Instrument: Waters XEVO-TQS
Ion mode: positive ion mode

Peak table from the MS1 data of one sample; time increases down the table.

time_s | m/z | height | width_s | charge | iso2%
801 | 80.274 | 1.1e7 | 29 | - | -
801 | 149.824 | 1.0e7 | 32 | - | -
802 | 204.513 | 1.3e7 | 62 | - | -
802 | 179.730 | 1.2e7 | 54 | - | -
802 | 113.705 | 1.1e7 | 10 | - | -
803 | 533.435 | 1.4e7 | 45 | - | -
803 | 82.964 | 1.1e7 | 8 | - | -
803 | 604.245 | 9.9e6 | 19 | - | -
803 | 179.666 | 9.4e6 | 10 | - | -
804 | 532.859 | 1.8e7 | 57 | - | -
804 | 515.060 | 1.4e7 | 50 | - | -
804 | 80.978 | 1.2e7 | 23 | - | -
804 | 95.324 | 1.2e7 | 10 | - | -
804 | 81.171 | 1.1e7 | 29 | - | -
804 | 542.398 | 1.1e7 | 19 | - | -
804 | 137.016 | 1.0e7 | 10 | - | -
805 | 533.563 | 1.1e7 | 26 | - | -
805 | 224.684 | 1.0e7 | 11 | - | -
805 | 83.284 | 8.8e6 | 5 | - | -
806 | 194.843 | 1.6e7 | 237 | - | -
806 | 194.715 | 1.1e7 | 36 | - | -
806 | 122.414 | 1.0e7 | 9 | - | -
807 | 515.572 | 1.3e7 | 46 | - | -
807 | 514.932 | 1.2e7 | 25 | - | -
807 | 533.627 | 1.2e7 | 29 | - | -
807 | 163.208 | 1.2e7 | 35 | - | -
807 | 194.267 | 1.2e7 | 33 | - | -
808 | 534.395 | 1.7e7 | 19 | - | -
808 | 534.267 | 1.7e7 | 15 | - | -
808 | 534.459 | 1.4e7 | 13 | - | -
808 | 515.252 | 1.4e7 | 50 | - | -
808 | 533.371 | 1.4e7 | 48 | - | -
808 | 604.117 | 1.1e7 | 15 | - | -
808 | 107.044 | 1.0e7 | 26 | - | -
809 | 534.011 | 1.9e7 | 17 | - | -
809 | 534.331 | 1.9e7 | 18 | - | -
809 | 534.139 | 1.8e7 | 16 | - | -
809 | 533.947 | 1.8e7 | 22 | - | -
809 | 533.819 | 1.5e7 | 15 | - | -
809 | 515.124 | 1.5e7 | 48 | - | -
809 | 515.444 | 1.4e7 | 44 | - | -
809 | 534.587 | 1.2e7 | 9 | - | -
809 | 194.139 | 1.2e7 | 35 | - | -
809 | 83.028 | 9.9e6 | 12 | - | -
810 | 534.075 | 1.7e7 | 14 | - | -
810 | 534.203 | 1.7e7 | 17 | - | -
810 | 533.051 | 1.4e7 | 51 | - | -
810 | 533.755 | 1.4e7 | 16 | - | -
810 | 180.435 | 1.2e7 | 8 | - | -
810 | 534.651 | 1.0e7 | 7 | - | -
810 | 106.916 | 9.9e6 | 18 | - | -
810 | 84.629 | 9.1e6 | 7 | - | -
811 | 515.380 | 1.5e7 | 51 | - | -
811 | 533.691 | 1.5e7 | 24 | - | -
811 | 534.523 | 1.4e7 | 15 | - | -
811 | 514.996 | 1.3e7 | 21 | - | -
811 | 150.016 | 1.1e7 | 35 | - | -
811 | 107.236 | 1.0e7 | 16 | - | -
812 | 531.834 | 1.9e7 | 56 | - | -
812 | 533.243 | 1.3e7 | 43 | - | -
812 | 96.669 | 1.2e7 | 28 | - | -
812 | 83.092 | 1.2e7 | 26 | - | -
812 | 68.554 | 1.2e7 | 86 | - | -
813 | 533.883 | 1.6e7 | 18 | - | -
813 | 515.508 | 1.4e7 | 46 | - | -
813 | 214.183 | 9.9e6 | 10 | - | -
813 | 123.375 | 9.8e6 | 15 | - | -
813 | 107.172 | 9.5e6 | 10 | - | -
813 | 542.142 | 9.0e6 | 5 | - | -
814 | 533.179 | 1.5e7 | 44 | - | -
814 | 515.316 | 1.4e7 | 47 | - | -
814 | 120.749 | 1.2e7 | 38 | - | -
814 | 122.671 | 1.2e7 | 45 | - | -
814 | 80.274 | 9.6e6 | 21 | - | -
815 | 150.144 | 1.2e7 | 24 | - | -
815 | 162.952 | 1.2e7 | 33 | - | -
815 | 150.080 | 1.2e7 | 24 | - | -
815 | 162.760 | 9.8e6 | 21 | - | -
815 | 193.883 | 9.3e6 | 10 | - | -
816 | 514.868 | 1.0e7 | 18 | - | -
817 | 293.457 | 1.1e7 | 8 | - | -
817 | 121.646 | 1.1e7 | 48 | - | -
817 | 150.272 | 1.1e7 | 17 | - | -
818 | 206.114 | 1.5e7 | 358 | - | -
818 | 205.858 | 1.4e7 | 302 | - | -
818 | 85.333 | 1.1e7 | 9 | - | -
819 | 149.888 | 1.3e7 | 49 | - | -
819 | 149.760 | 1.0e7 | 10 | - | -
819 | 136.439 | 9.6e6 | 6 | - | -
819 | 214.311 | 9.2e6 | 9 | - | -
820 | 586.063 | 1.1e7 | 10 | - | -
820 | 81.171 | 9.5e6 | 11 | - | -
820 | 144.445 | 9.4e6 | 10 | - | -
821 | 149.696 | 1.1e7 | 20 | - | -
821 | 81.107 | 9.9e6 | 15 | - | -
821 | 293.521 | 9.9e6 | 9 | - | -
821 | 80.786 | 9.4e6 | 5 | - | -
822 | 779.472 | 1.2e7 | 10 | - | -
822 | 194.075 | 1.1e7 | 36 | - | -
822 | 779.600 | 1.1e7 | 21 | - | -
822 | 157.573 | 1.0e7 | 33 | - | -
822 | 206.434 | 1.0e7 | 12 | - | -
822 | 193.947 | 1.0e7 | 17 | - | -
822 | 80.658 | 9.3e6 | 4 | - | -
823 | 515.636 | 1.3e7 | 32 | - | -
823 | 107.172 | 1.2e7 | 9 | - | -
823 | 514.996 | 1.2e7 | 9 | - | -
823 | 163.144 | 1.1e7 | 42 | - | -
823 | 150.656 | 1.0e7 | 16 | - | -
823 | 278.538 | 1.0e7 | 8 | - | -
824 | 194.395 | 1.1e7 | 9 | - | -
824 | 163.080 | 1.1e7 | 28 | - | -
825 | 94.684 | 1.0e7 | 8 | - | -
825 | 182.164 | 1.0e7 | 5 | - | -
826 | 224.684 | 1.0e7 | 12 | - | -
826 | 282.252 | 9.4e6 | 10 | - | -
827 | 163.016 | 1.3e7 | 63 | - | -
827 | 84.949 | 1.3e7 | 13 | - | -
827 | 129.651 | 1.0e7 | 16 | - | -
827 | 282.380 | 9.6e6 | 9 | - | -
828 | 292.817 | 1.0e7 | 23 | - | -
828 | 604.245 | 8.6e6 | 6 | - | -
829 | 99.487 | 1.4e7 | 12 | - | -
829 | 194.011 | 1.0e7 | 11 | - | -
830 | 149.440 | 1.3e7 | 25 | - | -
830 | 631.903 | 1.0e7 | 15 | - | -
830 | 109.030 | 8.9e6 | 5 | - | -
831 | 194.331 | 1.3e7 | 16 | - | -
831 | 150.080 | 1.2e7 | 22 | - | -
831 | 205.794 | 1.2e7 | 46 | - | -
831 | 180.435 | 1.1e7 | 18 | - | -
831 | 162.824 | 1.1e7 | 28 | - | -
832 | 179.666 | 1.1e7 | 9 | - | -
832 | 82.964 | 1.1e7 | 18 | - | -
833 | 95.324 | 1.1e7 | 9 | - | -
833 | 205.666 | 1.1e7 | 21 | - | -
833 | 106.852 | 8.9e6 | 9 | - | -
834 | 586.639 | 1.0e7 | 13 | - | -
834 | 182.292 | 9.8e6 | 14 | - | -
834 | 586.063 | 9.2e6 | 7 | - | -
835 | 182.036 | 9.3e6 | 10 | - | -
836 | 80.850 | 1.1e7 | 16 | - | -
837 | 165.898 | 1.6e7 | 246 | - | -
837 | 277.513 | 1.5e7 | 50 | - | -
837 | 206.242 | 1.5e7 | 395 | - | -
837 | 177.297 | 1.3e7 | 63 | - | -
837 | 79.634 | 1.2e7 | 40 | - | -
837 | 150.272 | 9.8e6 | 6 | - | -
837 | 146.494 | 9.5e6 | 7 | - | -
838 | 144.445 | 1.2e7 | 12 | - | -
838 | 80.978 | 1.1e7 | 7 | - | -
839 | 117.803 | 1.3e7 | 38 | - | -
839 | 224.749 | 9.2e6 | 9 | - | -
840 | 272.198 | 1.5e7 | 16 | - | -
840 | 118.188 | 1.4e7 | 51 | - | -
840 | 117.931 | 1.4e7 | 35 | - | -
840 | 194.203 | 1.1e7 | 34 | - | -
840 | 118.316 | 1.1e7 | 21 | - | -
841 | 164.873 | 2.0e7 | 21 | - | -
841 | 272.006 | 1.5e7 | 15 | - | -
841 | 133.430 | 1.4e7 | 69 | - | -
841 | 176.977 | 1.3e7 | 151 | - | -
841 | 176.913 | 1.3e7 | 92 | - | -
841 | 383.741 | 1.2e7 | 8 | - | -
841 | 182.228 | 1.1e7 | 14 | - | -
842 | 122.222 | 2.0e7 | 298 | - | -
842 | 165.001 | 2.0e7 | 25 | - | -
842 | 382.780 | 2.0e7 | 17 | - | -
842 | 164.745 | 2.0e7 | 23 | - | -
842 | 165.258 | 1.9e7 | 22 | - | -
842 | 89.368 | 1.7e7 | 414 | - | -
842 | 177.041 | 1.4e7 | 92 | - | -
842 | 383.677 | 1.4e7 | 12 | - | -
842 | 129.715 | 1.3e7 | 72 | - | -
842 | 209.188 | 1.2e7 | 13 | - | -
842 | 209.124 | 1.1e7 | 8 | - | -
842 | 176.721 | 1.1e7 | 19 | - | -
842 | 194.075 | 1.0e7 | 12 | - | -
843 | 165.065 | 1.9e7 | 23 | - | -
843 | 164.809 | 1.9e7 | 27 | - | -
843 | 164.681 | 1.8e7 | 21 | - | -
843 | 271.942 | 1.6e7 | 17 | - | -
843 | 272.070 | 1.5e7 | 16 | - | -
843 | 164.617 | 1.4e7 | 17 | - | -
843 | 272.454 | 1.3e7 | 11 | - | -
843 | 272.390 | 1.3e7 | 12 | - | -
843 | 382.716 | 1.3e7 | 7 | - | -
843 | 176.785 | 1.2e7 | 37 | - | -
843 | 165.450 | 1.2e7 | 6 | - | -
843 | 56.641 | 1.1e7 | 15 | - | -
843 | 586.127 | 1.1e7 | 18 | - | -
844 | 383.613 | 1.8e7 | 20 | - | -
844 | 272.134 | 1.8e7 | 14 | - | -
844 | 165.322 | 1.7e7 | 29 | - | -
844 | 271.878 | 1.5e7 | 14 | - | -
844 | 272.326 | 1.4e7 | 14 | - | -
844 | 165.386 | 1.4e7 | 20 | - | -
844 | 177.105 | 1.4e7 | 114 | - | -
844 | 271.814 | 1.3e7 | 14 | - | -
844 | 68.554 | 1.2e7 | 14 | - | -
